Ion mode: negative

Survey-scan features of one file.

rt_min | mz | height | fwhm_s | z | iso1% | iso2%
1.73 | 785.014 | 6.2e1 | 5 | - | - | -
1.74 | 388.032 | 9.3e2 | 7 | 1 | 18 | 13
1.84 | 330.116 | 8.3e1 | 3 | - | - | -
1.87 | 763.207 | 2.4e2 | 4 | 1 | 32 | 23
1.89 | 427.139 | 9.8e2 | 4 | 1 | 21 | 6
1.89 | 481.066 | 7.4e1 | 4 | - | - | -
1.89 | 480.056 | 6.5e1 | 4 | - | - | -
1.89 | 611.137 | 9.2e2 | 4 | 1 | 27 | 15
1.89 | 665.061 | 9.6e1 | 5 | - | - | -
1.90 | 664.052 | 7.9e1 | 4 | - | - | -
1.91 | 513.142 | 1.4e2 | 4 | 1 | 24 | -
1.91 | 1339.379 | 7.2e1 | 5 | 1 | 57 | -
1.92 | 404.067 | 7.2e1 | 4 | - | - | -
1.96 | 515.156 | 8.6e1 | 4 | - | - | -
1.97 | 763.203 | 2.0e2 | 4 | 1 | 41 | -
1.97 | 645.180 | 1.1e2 | 3 | - | - | -
1.97 | 515.164 | 9.1e1 | 4 | - | - | -
2.00 | 450.046 | 1.9e3 | 4 | - | - | -
2.00 | 452.050 | 3.9e2 | 3 | - | - | -
2.00 | 451.056 | 3.7e2 | 4 | - | - | -
2.01 | 647.198 | 1.2e2 | 3 | - | - | -
2.06 | 685.180 | 8.0e1 | 4 | - | - | -
2.10 | 1323.408 | 6.0e1 | 4 | - | - | -
2.11 | 645.179 | 8.0e1 | 5 | - | - | -
2.11 | 559.178 | 2.6e2 | 4 | - | - | -
2.12 | 560.191 | 8.1e1 | 2 | - | - | -
2.18 | 340.125 | 1.1e2 | 2 | - | - | -
2.20 | 436.041 | 8.8e1 | 5 | - | - | -
2.22 | 303.071 | 9.5e1 | 2 | - | - | -
2.24 | 784.045 | 1.2e2 | 7 | - | - | -
2.25 | 1174.055 | 5.4e2 | 6 | - | - | -
2.26 | 1176.048 | 1.9e2 | 4 | - | - | -
2.26 | 878.965 | 1.2e2 | 5 | - | - | -
2.26 | 895.961 | 8.3e1 | 2 | - | - | -
2.26 | 1252.009 | 7.2e1 | 4 | - | - | -
2.27 | 451.991 | 6.4e3 | 4 | - | - | -
2.27 | 745.080 | 6.3e3 | 4 | 1 | 24 | 23
2.27 | 373.017 | 3.9e3 | 4 | - | - | -
2.27 | 374.020 | 3.8e3 | 4 | - | - | -
2.27 | 372.633 | 2.8e3 | 4 | - | - | -
2.27 | 372.486 | 2.7e3 | 4 | - | - | -
2.27 | 825.040 | 2.3e3 | 4 | 1 | 29 | 28
2.27 | 372.323 | 1.5e3 | 4 | - | - | -
2.27 | 453.993 | 8.7e2 | 4 | 1 | 13 | 8
2.27 | 130.031 | 8.0e2 | 4 | 1 | 9 | 6
2.27 | 372.888 | 7.6e2 | 3 | - | - | -
2.27 | 259.009 | 7.4e2 | 5 | 1 | 10 | 9
2.27 | 1118.137 | 7.4e2 | 4 | 1 | 41 | 38
2.27 | 453.001 | 7.3e2 | 4 | - | - | -
2.27 | 373.258 | 6.8e2 | 3 | - | - | -
2.27 | 374.594 | 6.8e2 | 3 | - | - | -
2.27 | 531.953 | 6.2e2 | 4 | 1 | 16 | 22
2.27 | 373.607 | 4.5e2 | 3 | - | - | -
2.27 | 905.000 | 4.4e2 | 3 | 1 | 31 | -
2.27 | 274.987 | 4.0e2 | 5 | - | - | -
2.27 | 241.001 | 3.8e2 | 4 | 1 | 10 | -
2.27 | 1198.092 | 3.2e2 | 3 | 1 | 49 | -
2.27 | 290.983 | 2.8e2 | 5 | - | - | -
2.27 | 534.096 | 2.0e2 | 5 | 1 | 22 | -
2.27 | 209.989 | 1.7e2 | 4 | - | - | -
2.27 | 1278.051 | 1.6e2 | 3 | 1 | 42 | -
2.27 | 614.053 | 1.6e2 | 4 | - | - | -
2.27 | 373.428 | 1.5e2 | 3 | - | - | -
2.27 | 227.024 | 1.3e2 | 4 | - | - | -
2.27 | 1571.137 | 1.2e2 | 3 | 1 | 85 | -
2.27 | 194.011 | 1.0e2 | 5 | - | - | -
2.27 | 470.012 | 8.4e1 | 5 | - | - | -
2.27 | 1651.102 | 6.9e1 | 3 | 1 | 88 | -
2.27 | 566.059 | 6.6e1 | 3 | - | - | -
2.27 | 665.129 | 1.1e3 | 4 | 1 | 27 | 20
2.27 | 1491.181 | 1.3e2 | 3 | 1 | 56 | -
2.27 | 1544.112 | 1.0e2 | 5 | 1 | 111 | 83
2.27 | 373.662 | 6.8e1 | 3 | - | - | -
2.27 | 842.066 | 6.5e1 | 4 | - | - | -
2.28 | 1544.088 | 1.2e2 | 4 | - | - | -
2.28 | 790.151 | 1.1e2 | 5 | - | - | -
2.28 | 292.084 | 1.1e2 | 6 | - | - | -
2.28 | 1515.139 | 8.0e1 | 4 | - | - | -
2.29 | 1156.086 | 9.5e1 | 5 | - | - | -
2.30 | 1172.053 | 9.6e2 | 6 | 1 | 56 | -
2.30 | 1171.048 | 6.2e2 | 6 | - | - | -
2.30 | 1175.058 | 2.2e2 | 5 | - | - | -
2.30 | 896.976 | 8.9e1 | 7 | 1 | 56 | 55
2.30 | 1170.060 | 8.1e1 | 6 | - | - | -
2.31 | 797.997 | 9.4e2 | 6 | 1 | 29 | 27
2.31 | 783.042 | 4.5e2 | 8 | - | - | -
2.31 | 769.050 | 3.5e2 | 6 | 1 | 28 | 28
2.31 | 767.070 | 2.9e2 | 7 | 1 | 31 | -
2.31 | 1282.213 | 2.8e2 | 2 | 1 | 52 | 51
2.31 | 1142.103 | 1.5e2 | 5 | 1 | 49 | -
2.31 | 877.951 | 1.0e2 | 6 | - | - | -
2.31 | 895.974 | 8.7e1 | 4 | - | - | -
2.31 | 796.004 | 8.6e1 | 5 | - | - | -
2.31 | 1177.054 | 8.3e1 | 6 | - | - | -
2.32 | 909.156 | 3.1e2 | 3 | 1 | 39 | 32
2.32 | 718.042 | 1.8e2 | 4 | 1 | 34 | 21
2.32 | 785.043 | 1.3e2 | 7 | - | - | -
2.32 | 248.845 | 7.4e1 | 4 | - | - | -
2.32 | 803.012 | 5.9e1 | 3 | - | - | -
2.33 | 536.107 | 1.3e2 | 4 | - | - | -
2.33 | 470.961 | 1.7e2 | 6 | - | - | -
2.38 | 418.081 | 4.1e2 | 3 | 1 | 20 | 12
2.39 | 464.058 | 2.8e3 | 4 | - | - | -
2.39 | 465.069 | 6.6e2 | 3 | - | - | -
2.39 | 466.065 | 6.1e2 | 3 | - | - | -
2.39 | 400.073 | 9.0e1 | 2 | - | - | -
2.40 | 163.037 | 1.2e2 | 3 | - | - | -
2.41 | 224.051 | 5.1e2 | 3 | - | - | -
2.44 | 534.091 | 1.2e2 | 3 | - | - | -
2.45 | 341.088 | 1.8e2 | 3 | 1 | 16 | -
2.46 | 303.068 | 3.3e2 | 3 | 1 | 14 | -
2.51 | 450.054 | 9.5e1 | 2 | - | - | -
2.54 | 309.066 | 1.1e2 | 3 | - | - | -
2.56 | 624.006 | 7.7e1 | 2 | - | - | -
2.57 | 410.034 | 1.6e2 | 3 | - | - | -
2.58 | 408.016 | 3.0e3 | 3 | - | - | -
2.58 | 407.027 | 2.9e3 | 4 | - | - | -
2.58 | 406.635 | 1.4e3 | 2 | - | - | -
2.58 | 406.501 | 1.0e3 | 2 | - | - | -
2.58 | 813.063 | 9.1e2 | 3 | 1 | 31 | -
2.58 | 485.985 | 7.4e2 | 3 | 1 | 16 | 19
2.58 | 865.975 | 5.6e2 | 3 | 1 | 28 | 39
2.58 | 1274.021 | 4.6e2 | 3 | 1 | 64 | 62
2.58 | 409.037 | 2.9e2 | 5 | - | - | -
2.58 | 1273.014 | 2.5e2 | 3 | - | - | -
2.58 | 837.029 | 2.5e2 | 3 | 1 | 33 | -
2.58 | 835.041 | 2.4e2 | 3 | - | - | -
2.58 | 851.017 | 2.3e2 | 4 | 1 | 28 | 40
2.58 | 733.105 | 1.5e2 | 2 | - | - | -
2.58 | 259.012 | 1.5e2 | 4 | - | - | -
2.58 | 463.048 | 1.4e2 | 4 | 1 | 29 | -
2.58 | 164.019 | 1.0e2 | 3 | - | - | -
2.58 | 786.025 | 9.6e1 | 4 | - | - | -
2.58 | 858.121 | 8.1e1 | 2 | - | - | -
2.58 | 816.062 | 8.0e1 | 3 | - | - | -
2.60 | 422.024 | 5.1e2 | 6 | 1 | 15 | 19
2.66 | 414.993 | 1.5e2 | 4 | 1 | 32 | -
2.66 | 382.098 | 1.0e2 | 2 | - | - | -
2.66 | 720.036 | 8.4e1 | 3 | 1 | 25 | -
2.66 | 441.930 | 7.5e1 | 5 | - | - | -
2.66 | 316.074 | 5.9e2 | 3 | 1 | 23 | -
2.66 | 684.056 | 3.9e2 | 3 | 1 | 63 | 20
2.66 | 631.149 | 1.7e2 | 2 | - | - | -
2.66 | 413.990 | 1.5e2 | 3 | - | - | -
2.66 | 459.991 | 8.7e1 | 4 | - | - | -
2.66 | 153.018 | 8.5e1 | 4 | 1 | 17 | -
2.66 | 152.011 | 6.3e1 | 4 | - | - | -
2.67 | 588.034 | 9.5e1 | 3 | - | - | -
2.68 | 374.053 | 6.2e2 | 3 | 1 | 15 | -
2.68 | 439.934 | 1.0e2 | 5 | - | - | -
2.69 | 450.054 | 2.7e2 | 4 | 1 | 19 | 21
2.70 | 466.045 | 1.1e2 | 3 | - | - | -
2.77 | 138.055 | 1.3e2 | 3 | - | - | -
2.77 | 508.099 | 6.7e1 | 2 | - | - | -
2.80 | 504.080 | 9.9e1 | 4 | 1 | 27 | -
2.82 | 495.071 | 7.6e1 | 3 | - | - | -
2.83 | 383.946 | 1.8e2 | 3 | - | - | -
2.83 | 404.003 | 1.3e2 | 4 | - | - | -
2.83 | 385.945 | 1.1e2 | 3 | - | - | -
2.85 | 791.083 | 1.1e2 | 2 | - | - | -
2.87 | 480.077 | 2.7e3 | 3 | - | - | -
2.87 | 479.073 | 2.5e3 | 2 | - | - | -
2.87 | 414.087 | 4.2e2 | 3 | 1 | 20 | -
2.87 | 957.176 | 3.7e2 | 3 | 1 | 34 | 41
2.87 | 481.091 | 3.2e2 | 4 | - | - | -
2.87 | 577.004 | 2.8e2 | 3 | - | - | -
2.87 | 1010.092 | 2.3e2 | 3 | - | - | -
2.87 | 482.084 | 1.9e2 | 3 | - | - | -
2.87 | 1012.090 | 9.5e1 | 4 | - | - | -
2.87 | 995.137 | 7.9e1 | 2 | - | - | -
2.88 | 315.069 | 2.4e2 | 2 | - | - | -
2.93 | 432.098 | 1.4e2 | 3 | - | - | -
2.97 | 727.190 | 1.6e2 | 3 | - | - | -
2.97 | 484.976 | 1.4e2 | 3 | - | - | -
2.97 | 389.062 | 1.3e2 | 3 | - | - | -
2.98 | 388.054 | 7.9e2 | 3 | - | - | -
3.12 | 879.061 | 8.0e1 | 2 | - | - | -
3.13 | 421.050 | 1.8e3 | 3 | - | - | -
3.13 | 422.042 | 1.6e3 | 3 | 1 | 15 | 7
3.13 | 518.960 | 2.4e2 | 3 | - | - | -
3.13 | 841.095 | 1.6e2 | 2 | - | - | -
3.13 | 420.527 | 6.4e1 | 3 | - | - | -
3.14 | 436.038 | 7.2e2 | 4 | 1 | 14 | 16
3.14 | 508.093 | 4.8e2 | 4 | 1 | 20 | 21
3.14 | 863.084 | 8.1e1 | 4 | - | - | -
3.15 | 508.097 | 4.6e2 | 3 | 1 | 21 | 22
3.16 | 323.127 | 1.1e3 | 2 | - | - | -
3.16 | 324.138 | 2.2e2 | 3 | - | - | -
3.21 | 285.060 | 2.5e2 | 2 | - | - | -
3.21 | 161.080 | 1.1e2 | 3 | - | - | -
3.22 | 371.098 | 7.3e1 | 4 | - | - | -
3.26 | 209.047 | 6.3e1 | 2 | - | - | -
3.29 | 388.074 | 1.5e2 | 3 | - | - | -
3.31 | 551.175 | 3.5e2 | 3 | - | - | -
3.32 | 654.159 | 7.3e1 | 3 | - | - | -
3.33 | 190.049 | 8.2e1 | 7 | - | - | -
3.34 | 250.072 | 6.5e1 | 6 | - | - | -
3.34 | 136.039 | 5.9e1 | 6 | - | - | -
3.37 | 591.020 | 3.0e2 | 2 | - | - | -
3.37 | 1085.296 | 8.2e1 | 4 | - | - | -
3.37 | 1038.122 | 5.1e2 | 3 | 1 | 43 | 42
3.37 | 1531.238 | 2.2e2 | 3 | 1 | 136 | -
3.37 | 1536.233 | 1.1e2 | 2 | - | - | -
3.37 | 1023.163 | 1.0e2 | 3 | - | - | -
3.37 | 593.019 | 6.1e1 | 2 | - | - | -
3.38 | 494.089 | 5.1e3 | 3 | 1 | 13 | -
3.38 | 492.777 | 3.7e3 | 3 | - | - | -
3.38 | 985.208 | 3.2e3 | 2 | 1 | 38 | 34
3.38 | 492.622 | 2.0e3 | 2 | - | - | -
3.38 | 428.101 | 1.1e3 | 3 | 1 | 21 | 13
3.38 | 492.431 | 5.3e2 | 2 | - | - | -
3.38 | 496.109 | 3.2e2 | 4 | - | - | -
3.38 | 574.060 | 1.6e2 | 3 | - | - | -
3.38 | 1030.258 | 1.5e2 | 3 | - | - | -
3.38 | 1136.097 | 9.4e1 | 3 | - | - | -
3.38 | 1480.328 | 8.4e1 | 2 | - | - | -
3.39 | 572.060 | 7.7e2 | 3 | - | - | -
3.40 | 940.161 | 1.4e3 | 2 | 1 | 40 | 33
3.40 | 860.202 | 2.7e2 | 2 | - | - | -
3.40 | 290.987 | 1.0e2 | 4 | - | - | -
3.40 | 862.202 | 8.7e1 | 3 | - | - | -
3.41 | 448.047 | 2.4e3 | 3 | - | - | -
3.41 | 388.069 | 9.1e2 | 2 | 1 | 18 | -
3.41 | 993.070 | 2.8e2 | 3 | - | - | -
3.41 | 895.108 | 2.6e2 | 3 | - | - | -
3.41 | 527.011 | 1.5e2 | 2 | - | - | -
3.41 | 447.551 | 1.1e2 | 2 | - | - | -
3.41 | 964.115 | 9.8e1 | 3 | - | - | -
3.41 | 1443.146 | 9.3e1 | 3 | - | - | -
3.41 | 962.143 | 8.4e1 | 3 | - | - | -
3.41 | 259.015 | 8.3e1 | 3 | - | - | -
3.41 | 996.082 | 6.0e1 | 4 | - | - | -
3.42 | 479.041 | 2.4e2 | 3 | 1 | 26 | 19
3.42 | 878.194 | 1.0e2 | 3 | - | - | -
3.42 | 917.099 | 8.9e1 | 3 | - | - | -
3.42 | 919.072 | 7.5e1 | 3 | - | - | -
3.42 | 477.037 | 6.5e1 | 3 | - | - | -
3.43 | 451.051 | 2.8e2 | 4 | 1 | 17 | -
3.43 | 800.050 | 6.4e1 | 3 | - | - | -
3.43 | 137.021 | 3.8e2 | 3 | - | - | -
3.43 | 299.078 | 1.3e2 | 3 | - | - | -
3.43 | 537.194 | 6.2e1 | 3 | 1 | 25 | -
3.44 | 223.059 | 4.4e2 | 3 | 1 | 16 | -
3.44 | 385.111 | 1.4e2 | 3 | - | - | -
3.46 | 478.089 | 6.3e1 | 4 | - | - | -
3.48 | 901.258 | 1.7e2 | 3 | - | - | -
3.48 | 551.173 | 8.0e1 | 4 | 1 | 28 | 16
3.49 | 267.084 | 8.5e1 | 3 | - | - | -
3.53 | 388.070 | 6.6e2 | 3 | - | - | -
3.54 | 446.113 | 3.8e2 | 3 | - | - | -
3.56 | 755.197 | 1.0e2 | 3 | - | - | -
3.56 | 277.115 | 6.1e1 | 3 | - | - | -
3.68 | 683.252 | 9.0e1 | 3 | 1 | 36 | -
3.69 | 521.196 | 8.3e1 | 3 | - | - | -
3.70 | 508.094 | 3.9e2 | 3 | 1 | 19 | 18
3.70 | 247.059 | 9.8e1 | 3 | - | - | -
3.72 | 351.119 | 1.4e2 | 3 | - | - | -
3.74 | 771.194 | 6.8e2 | 3 | 1 | 37 | 10
3.74 | 223.060 | 7.4e1 | 4 | - | - | -
3.75 | 739.197 | 7.4e3 | 3 | 1 | 30 | 9
3.75 | 838.134 | 2.5e2 | 4 | - | - | -
3.75 | 839.130 | 2.2e2 | 3 | 1 | 37 | -
3.75 | 742.219 | 1.7e2 | 3 | - | - | -
3.75 | 775.183 | 1.6e2 | 3 | - | - | -
3.75 | 837.168 | 1.3e2 | 3 | - | - | -
3.75 | 792.115 | 1.1e2 | 3 | 1 | 72 | 23
3.75 | 777.181 | 8.1e1 | 2 | - | - | -
3.75 | 857.136 | 6.8e1 | 3 | - | - | -
3.75 | 1085.298 | 2.4e2 | 2 | - | - | -
3.77 | 400.070 | 1.2e2 | 4 | - | - | -
3.80 | 435.065 | 1.0e3 | 3 | - | - | -
3.80 | 450.053 | 7.8e2 | 4 | 1 | 21 | 18
3.81 | 436.056 | 9.6e2 | 4 | 1 | 17 | -
3.81 | 583.201 | 6.2e1 | 3 | - | - | -
3.81 | 423.061 | 6.2e2 | 2 | - | - | -
3.81 | 424.056 | 3.8e2 | 3 | 1 | 18 | -
3.82 | 396.170 | 9.6e1 | 3 | - | - | -
3.82 | 811.294 | 7.8e1 | 4 | - | - | -
3.83 | 509.977 | 1.2e2 | 5 | - | - | -
3.83 | 511.974 | 7.9e1 | 3 | - | - | -
3.83 | 807.196 | 7.2e1 | 4 | - | - | -
3.83 | 1181.308 | 6.3e1 | 3 | 1 | 81 | -
3.84 | 386.109 | 2.0e3 | 3 | - | - | -
3.84 | 205.041 | 1.6e3 | 2 | - | - | -
3.84 | 223.055 | 1.5e3 | 3 | - | - | -
3.84 | 771.226 | 8.3e2 | 2 | 1 | 38 | -
3.84 | 247.058 | 7.6e2 | 4 | - | - | -
3.84 | 824.142 | 7.2e2 | 4 | 1 | 56 | -
3.84 | 1210.265 | 6.0e2 | 3 | 1 | 94 | -
3.84 | 387.122 | 4.2e2 | 3 | - | - | -
3.84 | 190.024 | 4.1e2 | 3 | - | - | -
3.84 | 871.155 | 3.9e2 | 3 | 1 | 41 | -
3.84 | 206.055 | 3.5e2 | 3 | - | - | -
3.84 | 265.072 | 3.3e2 | 5 | - | - | -
3.84 | 164.046 | 2.7e2 | 4 | 1 | 13 | -
3.84 | 325.092 | 2.6e2 | 3 | 1 | 16 | -
3.84 | 1157.351 | 2.4e2 | 3 | - | - | -
3.84 | 224.065 | 2.2e2 | 4 | - | - | -
3.84 | 421.090 | 1.9e2 | 3 | - | - | -
3.84 | 1596.389 | 1.9e2 | 2 | - | - | -
3.84 | 248.065 | 1.3e2 | 3 | - | - | -
3.84 | 607.161 | 1.2e2 | 4 | 1 | 31 | -
3.84 | 483.083 | 1.0e2 | 3 | - | - | -
3.84 | 808.190 | 1.0e2 | 4 | - | - | -
3.84 | 221.082 | 9.8e1 | 3 | - | - | -
3.84 | 870.155 | 8.7e1 | 3 | - | - | -
3.84 | 874.160 | 8.2e1 | 4 | - | - | -
3.84 | 179.069 | 7.7e1 | 3 | - | - | -
3.84 | 367.101 | 7.6e1 | 3 | - | - | -
3.84 | 875.145 | 7.0e1 | 3 | - | - | -
3.84 | 1598.395 | 6.6e1 | 2 | - | - | -
3.84 | 116.928 | 6.5e1 | 5 | - | - | -
3.84 | 191.030 | 6.4e1 | 4 | - | - | -
3.85 | 769.214 | 2.6e2 | 3 | 1 | 43 | -
3.85 | 551.175 | 2.2e2 | 5 | 1 | 26 | -
3.85 | 1213.272 | 1.3e2 | 3 | - | - | -
3.85 | 295.082 | 1.2e2 | 4 | - | - | -
3.85 | 795.191 | 1.1e2 | 3 | - | - | -
3.85 | 501.079 | 9.6e1 | 4 | - | - | -
3.85 | 862.125 | 6.6e1 | 3 | 1 | 81 | -
3.86 | 530.033 | 3.6e2 | 5 | - | - | -
3.86 | 860.116 | 1.1e2 | 4 | - | - | -
3.86 | 427.102 | 8.1e1 | 5 | - | - | -
3.86 | 531.038 | 2.3e2 | 5 | - | - | -
3.87 | 581.184 | 6.7e1 | 5 | - | - | -
3.88 | 468.150 | 1.3e2 | 3 | - | - | -
3.88 | 477.189 | 7.4e1 | 2 | - | - | -
3.90 | 232.071 | 2.0e2 | 3 | - | - | -
3.90 | 233.069 | 1.4e2 | 3 | - | - | -
3.92 | 433.208 | 1.1e2 | 5 | - | - | -
3.92 | 711.103 | 9.1e1 | 4 | - | - | -
3.92 | 482.070 | 8.5e1 | 3 | - | - | -
3.92 | 479.056 | 2.0e3 | 4 | - | - | -
3.92 | 955.128 | 3.6e2 | 3 | 1 | 47 | 31
3.92 | 480.068 | 2.9e2 | 3 | - | - | -
3.92 | 1008.042 | 2.4e2 | 3 | - | - | -
3.92 | 557.019 | 1.3e2 | 3 | - | - | -
3.92 | 879.175 | 7.9e1 | 3 | - | - | -
3.92 | 987.122 | 6.4e1 | 2 | 1 | 50 | -
3.93 | 873.158 | 5.8e2 | 3 | 1 | 42 | 61
3.93 | 509.052 | 3.9e2 | 4 | - | - | -
3.93 | 575.980 | 2.2e2 | 4 | - | - | -
3.93 | 861.162 | 1.9e2 | 4 | - | - | -
3.93 | 953.119 | 8.6e1 | 3 | 1 | 43 | -
3.93 | 494.066 | 8.0e1 | 3 | - | - | -
3.93 | 495.060 | 6.3e1 | 3 | - | - | -
3.93 | 993.084 | 6.1e1 | 3 | - | - | -
3.94 | 511.058 | 9.0e1 | 4 | - | - | -
3.95 | 506.116 | 4.1e2 | 3 | - | - | -
3.95 | 481.058 | 3.6e2 | 5 | 1 | 23 | 17
3.95 | 1029.243 | 9.9e1 | 2 | 1 | 55 | -
3.97 | 551.178 | 1.7e2 | 3 | 1 | 29 | -
3.97 | 577.145 | 6.1e1 | 2 | - | - | -
3.97 | 530.033 | 6.1e1 | 5 | - | - | -
3.98 | 386.113 | 8.7e2 | 4 | - | - | -
3.98 | 223.058 | 7.3e2 | 3 | - | - | -
3.98 | 825.148 | 3.7e2 | 3 | 1 | 34 | -
3.98 | 247.060 | 3.6e2 | 3 | - | - | -
3.98 | 484.030 | 2.5e2 | 3 | - | - | -
3.98 | 387.121 | 2.0e2 | 3 | - | - | -
3.98 | 164.048 | 1.2e2 | 3 | - | - | -
3.98 | 265.070 | 1.2e2 | 4 | - | - | -
3.98 | 224.066 | 1.2e2 | 4 | - | - | -
3.98 | 474.000 | 1.1e2 | 4 | - | - | -
3.98 | 853.175 | 1.1e2 | 3 | - | - | -
3.98 | 511.977 | 1.1e2 | 2 | - | - | -
3.98 | 325.091 | 1.0e2 | 3 | - | - | -
3.98 | 439.033 | 7.2e1 | 3 | - | - | -
3.99 | 755.196 | 3.1e3 | 3 | 1 | 36 | 10
3.99 | 190.026 | 1.7e2 | 3 | - | - | -
3.99 | 206.056 | 1.4e2 | 3 | - | - | -
3.99 | 609.146 | 1.3e2 | 3 | - | - | -
3.99 | 357.132 | 1.1e2 | 3 | - | - | -
3.99 | 209.042 | 8.4e1 | 3 | - | - | -
3.99 | 769.214 | 7.8e1 | 3 | 1 | 51 | -
3.99 | 808.101 | 5.9e1 | 3 | - | - | -
4.00 | 681.237 | 4.4e2 | 3 | 1 | 35 | 9
4.00 | 519.185 | 4.2e2 | 3 | 1 | 29 | -
4.00 | 717.213 | 7.9e1 | 4 | - | - | -
4.01 | 667.178 | 7.3e1 | 3 | - | - | -
4.01 | 492.103 | 6.5e1 | 5 | - | - | -
4.02 | 431.189 | 3.4e2 | 3 | 1 | 23 | -
4.03 | 433.206 | 4.2e2 | 3 | - | - | -
4.03 | 512.063 | 1.1e2 | 3 | - | - | -
4.03 | 532.124 | 8.1e1 | 3 | - | - | -
4.03 | 193.050 | 1.2e2 | 4 | - | - | -
4.04 | 369.079 | 7.8e2 | 4 | 1 | 20 | -
4.04 | 389.124 | 1.9e2 | 4 | 1 | 21 | -
4.04 | 975.369 | 1.1e2 | 4 | 1 | 36 | -
4.04 | 991.367 | 8.6e1 | 4 | - | - | -
4.08 | 785.205 | 8.0e1 | 4 | - | - | -
4.08 | 519.178 | 6.1e1 | 4 | - | - | -
4.13 | 533.163 | 1.5e2 | 3 | 1 | 32 | -
4.14 | 551.177 | 6.4e1 | 5 | - | - | -
4.15 | 1341.329 | 1.3e2 | 4 | 1 | 69 | -
4.16 | 648.159 | 1.3e2 | 4 | 2 | 73 | -
4.16 | 137.013 | 6.4e1 | 5 | - | - | -
4.17 | 369.080 | 4.8e2 | 4 | - | - | -
4.17 | 460.128 | 2.6e2 | 4 | 1 | 23 | 12
4.19 | 563.097 | 7.5e1 | 3 | - | - | -
